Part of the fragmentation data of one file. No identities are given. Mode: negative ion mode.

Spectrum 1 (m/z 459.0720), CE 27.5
W [<10%]: 255.030; 273.088; 357.041; 361.104; 399.051
S [>40%]: 96.959

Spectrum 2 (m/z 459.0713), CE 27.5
M [10-40%]: 255.030; 283.025
S [>40%]: 96.959

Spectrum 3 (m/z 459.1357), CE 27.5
W [<10%]: 99.007; 116.927
M [10-40%]: 73.028
S [>40%]: 117.018

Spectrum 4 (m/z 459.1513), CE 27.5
W [<10%]: 57.033; 78.958; 95.013; 96.959; 103.039; 115.038; 125.023; 128.034; 131.034; 159.029
M [10-40%]: 59.012; 73.028; 83.012; 87.007; 89.023; 99.007; 143.034; 205.071; 269.105
S [>40%]: 71.012; 85.028; 101.023; 107.049; 113.023; 161.044; 415.161; 459.151

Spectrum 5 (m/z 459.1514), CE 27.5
W [<10%]: 83.012; 85.028; 131.034; 141.055; 143.034; 149.044; 179.055; 237.113; 459.150
M [10-40%]: 71.012; 73.028; 89.023; 113.023; 119.034; 123.044; 135.044; 161.045
S [>40%]: 57.033; 59.012; 99.044; 101.023; 125.023

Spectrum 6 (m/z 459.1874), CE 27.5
W [<10%]: 73.028; 113.023; 153.091; 269.046; 283.025; 357.157; 459.187
M [10-40%]: 71.012; 85.028; 87.007; 101.023; 161.044; 225.113; 255.029; 315.145
S [>40%]: 57.033; 59.012; 99.044; 125.023

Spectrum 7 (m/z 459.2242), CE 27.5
W [<10%]: 61.987; 73.028; 85.028; 96.959; 113.023; 119.034; 143.034; 161.045; 179.055; 459.221
M [10-40%]: 71.012; 89.023; 101.023; 125.023; 315.181
S [>40%]: 57.033; 59.012; 99.044

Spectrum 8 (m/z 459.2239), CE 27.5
W [<10%]: 73.028; 83.013; 96.959; 113.023; 143.034; 152.071
M [10-40%]: 61.987; 71.013; 85.028; 125.023; 161.045; 315.182; 459.226
S [>40%]: 57.033; 59.012; 99.044; 101.023

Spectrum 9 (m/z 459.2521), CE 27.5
W [<10%]: 152.995; 199.037; 278.221; 423.160; 459.251
M [10-40%]: 78.958
S [>40%]: 277.217

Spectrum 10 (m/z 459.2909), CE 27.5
W [<10%]: 100.134; 121.952; 122.146
M [10-40%]: 107.049; 116.971; 224.282; 283.172; 426.964
S [>40%]: 116.927; 163.112; 459.288

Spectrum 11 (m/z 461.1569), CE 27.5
W [<10%]: 133.028; 262.073; 286.044
M [10-40%]: 59.012; 71.012; 87.007
S [>40%]: 115.002; 175.024; 285.041

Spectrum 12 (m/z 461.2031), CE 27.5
W [<10%]: 73.028; 89.023; 119.034; 143.034; 359.172; 461.203
M [10-40%]: 71.012; 85.028; 101.023; 113.023; 125.023; 161.044; 285.041; 317.161
S [>40%]: 57.033; 59.012; 99.044

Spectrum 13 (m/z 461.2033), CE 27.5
W [<10%]: 73.028; 83.012; 85.028; 89.023; 143.034; 285.041; 359.172; 461.203
M [10-40%]: 71.012; 101.023; 113.023; 125.023; 161.045; 317.161
S [>40%]: 57.033; 59.012; 99.044

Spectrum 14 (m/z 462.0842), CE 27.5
W [<10%]: 254.155; 364.107
M [10-40%]: 106.041; 174.092; 280.134; 298.145; 324.124; 380.082; 462.083
S [>40%]: 96.959; 342.135

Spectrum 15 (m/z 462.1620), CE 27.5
W [<10%]: 73.028; 85.028; 96.959; 119.034; 125.023; 128.034; 400.162
M [10-40%]: 57.033; 59.012; 71.012; 89.023; 99.044; 101.023; 113.023; 138.055; 156.065; 300.109
S [>40%]: 318.120; 360.130

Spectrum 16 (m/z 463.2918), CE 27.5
W [<10%]: 96.959; 329.233
S [>40%]: 59.012

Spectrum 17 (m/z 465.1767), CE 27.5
W [<10%]: 71.012; 93.033; 122.036; 161.045; 285.113; 405.155
M [10-40%]: 59.012
S [>40%]: 121.028; 242.095; 243.102

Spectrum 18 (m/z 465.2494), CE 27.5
W [<10%]: 57.033; 59.012; 72.020; 73.028; 99.044; 205.196; 269.228; 277.218
M [10-40%]: 133.013; 139.075; 153.091; 261.222; 287.238; 349.240
S [>40%]: 71.012; 87.044; 115.002; 305.249

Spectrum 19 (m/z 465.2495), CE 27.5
W [<10%]: 72.020; 73.028; 205.195; 269.227; 277.218
M [10-40%]: 59.012; 133.013; 139.075; 153.091; 261.222; 287.238; 349.239
S [>40%]: 71.012; 87.044; 115.002; 305.249

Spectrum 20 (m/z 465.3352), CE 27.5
W [<10%]: 68.895; 71.362; 142.377; 157.420; 178.743
S [>40%]: 96.959

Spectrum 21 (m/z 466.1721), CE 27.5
M [10-40%]: 72.008; 147.044
S [>40%]: 164.071

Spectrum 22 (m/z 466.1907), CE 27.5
W [<10%]: 59.012; 61.987; 82.028; 83.012; 96.044; 98.060; 127.002; 142.033; 466.189
M [10-40%]: 98.023; 108.044; 116.927; 124.039; 126.055; 152.034; 168.030; 170.046; 214.035; 230.013; 251.148; 351.146
S [>40%]: 196.024; 202.017; 248.023

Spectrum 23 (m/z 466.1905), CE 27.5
W [<10%]: 61.987; 83.012; 83.049; 96.044; 98.060; 120.011; 127.002; 142.032; 170.045; 214.036; 251.147; 351.145; 466.189
M [10-40%]: 98.023; 108.044; 124.039; 126.055; 152.034; 168.029; 230.012
S [>40%]: 196.024; 202.017; 248.023

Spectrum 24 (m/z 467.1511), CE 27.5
W [<10%]: 59.013; 61.987; 72.991; 107.049; 116.927; 136.015; 137.023; 149.023; 164.010; 197.060; 199.076; 209.060; 211.077; 212.048; 212.084; 225.056; 226.063; 227.071; 245.155; 254.058; 315.103; 333.112; 349.161; 361.108; 407.133
M [10-40%]: 121.028; 351.145
S [>40%]: 467.150

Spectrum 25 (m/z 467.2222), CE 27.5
W [<10%]: 59.013; 72.992; 86.024; 119.001; 231.045; 245.155; 407.136
M [10-40%]: 120.011; 127.087; 171.076; 351.145
S [>40%]: 128.034; 249.055

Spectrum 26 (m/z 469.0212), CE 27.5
S [>40%]: 126.904

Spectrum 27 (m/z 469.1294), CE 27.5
W [<10%]: 61.987; 95.012; 108.020; 123.007; 124.015; 153.018; 225.056; 227.071; 274.049; 333.113
M [10-40%]: 136.015; 151.003; 152.010; 242.058
S [>40%]: 469.129

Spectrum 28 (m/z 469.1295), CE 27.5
W [<10%]: 107.049; 108.020; 123.007; 197.060; 225.055; 240.042; 274.048; 438.143
M [10-40%]: 121.028; 136.015; 151.003; 152.010; 224.048; 242.058
S [>40%]: 437.140

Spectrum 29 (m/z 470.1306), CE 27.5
S [>40%]: 61.987

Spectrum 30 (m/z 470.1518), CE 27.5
W [<10%]: 263.113; 305.124
M [10-40%]: 57.033; 59.012; 99.044; 101.023; 125.023; 407.156
S [>40%]: 61.987

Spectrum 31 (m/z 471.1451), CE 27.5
W [<10%]: 95.012; 107.012; 107.049; 108.020; 121.028; 123.007; 123.044; 136.015; 139.003; 151.003; 152.010; 153.019; 213.055; 214.063; 215.071; 225.055; 228.079; 241.051; 246.053; 260.067; 274.048; 320.106; 335.128; 348.100; 443.150
M [10-40%]: 124.015; 242.058
S [>40%]: 471.145

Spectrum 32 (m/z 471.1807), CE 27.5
W [<10%]: 96.959; 153.066; 165.055; 206.094; 215.067; 231.044; 255.106; 273.041; 471.180
M [10-40%]: 86.023; 101.005; 120.011; 127.086; 171.077; 221.118
S [>40%]: 128.034; 249.055

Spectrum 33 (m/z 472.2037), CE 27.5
W [<10%]: 85.028; 128.034; 131.034; 131.045; 143.034; 161.045
M [10-40%]: 71.012; 101.023; 113.023; 119.034; 179.055
S [>40%]: 59.012; 89.023; 130.086; 341.109

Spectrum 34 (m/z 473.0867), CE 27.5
S [>40%]: 96.959

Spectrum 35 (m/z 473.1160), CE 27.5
W [<10%]: 121.028; 240.043; 438.144
M [10-40%]: 224.047
S [>40%]: 59.012; 437.139

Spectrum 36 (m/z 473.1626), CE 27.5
W [<10%]: 70.028; 95.024; 132.029; 133.013
M [10-40%]: 113.034; 114.018
S [>40%]: 131.045

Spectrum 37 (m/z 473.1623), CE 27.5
W [<10%]: 70.028; 88.039; 95.024
M [10-40%]: 113.034; 114.018; 132.029
S [>40%]: 131.045

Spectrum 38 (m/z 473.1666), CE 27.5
W [<10%]: 71.012; 93.033; 121.065
M [10-40%]: 59.012
S [>40%]: 165.055; 473.167

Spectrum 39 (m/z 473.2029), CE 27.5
W [<10%]: 81.033; 85.028; 113.060; 131.034; 141.054; 149.045; 153.055; 473.204
M [10-40%]: 71.012; 83.012; 89.023; 113.023; 119.034; 123.044; 143.034; 179.055; 263.078; 323.098
S [>40%]: 57.033; 59.012; 73.028; 99.044; 101.023; 125.023; 161.044

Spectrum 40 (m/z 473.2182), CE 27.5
W [<10%]: 85.028
S [>40%]: 59.012

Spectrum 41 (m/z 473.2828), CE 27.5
W [<10%]: 78.958; 189.128; 267.116
M [10-40%]: 205.159; 457.252
S [>40%]: 473.283

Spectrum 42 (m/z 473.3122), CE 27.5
W [<10%]: 57.033; 91.039; 101.023; 157.050; 193.071; 413.291; 432.305; 473.314
M [10-40%]: 59.012; 83.012; 175.060
S [>40%]: 255.233; 431.302

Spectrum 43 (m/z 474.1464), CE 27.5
W [<10%]: 71.012; 113.034; 114.018
M [10-40%]: 88.039; 115.002; 131.045; 133.013
S [>40%]: 132.029

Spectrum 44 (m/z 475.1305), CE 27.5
M [10-40%]: 71.012
S [>40%]: 115.002; 133.013

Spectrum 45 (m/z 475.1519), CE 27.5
W [<10%]: 61.987; 82.883; 121.028; 122.910; 126.130; 132.974; 136.015; 176.170; 182.074; 197.060; 210.068; 224.048; 225.055; 226.063; 227.069; 281.003; 323.951; 331.097; 353.078; 437.141; 440.160; 459.125; 461.131
M [10-40%]: 439.154; 460.130
S [>40%]: 475.153

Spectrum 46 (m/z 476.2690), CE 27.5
W [<10%]: 345.246; 389.238; 476.270
M [10-40%]: 178.017; 327.237
S [>40%]: 90.984

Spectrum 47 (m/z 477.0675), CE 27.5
W [<10%]: 133.028
M [10-40%]: 477.067
S [>40%]: 301.035

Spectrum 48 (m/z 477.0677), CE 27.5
W [<10%]: 133.028; 477.067
S [>40%]: 301.036

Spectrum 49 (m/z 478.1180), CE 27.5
W [<10%]: 57.033; 59.012; 99.044; 101.023; 108.020; 123.044; 208.007; 317.068
M [10-40%]: 152.016; 193.019; 194.028; 478.118
S [>40%]: 316.065

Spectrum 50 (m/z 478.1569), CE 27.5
W [<10%]: 73.028; 89.023; 113.023; 119.034; 125.023; 221.067; 323.098; 334.113; 478.159
M [10-40%]: 57.033; 59.012; 71.012; 99.044; 101.023; 161.045; 179.055
S [>40%]: 112.039; 136.039

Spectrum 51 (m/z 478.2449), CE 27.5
W [<10%]: 135.044; 147.031
S [>40%]: 162.055; 478.245

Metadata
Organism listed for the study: Marchantia polymorpha
Acquired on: Q Exactive
Project: Reference metabolome of Marchantia polymorpha, several tissues, redundant spectra removed
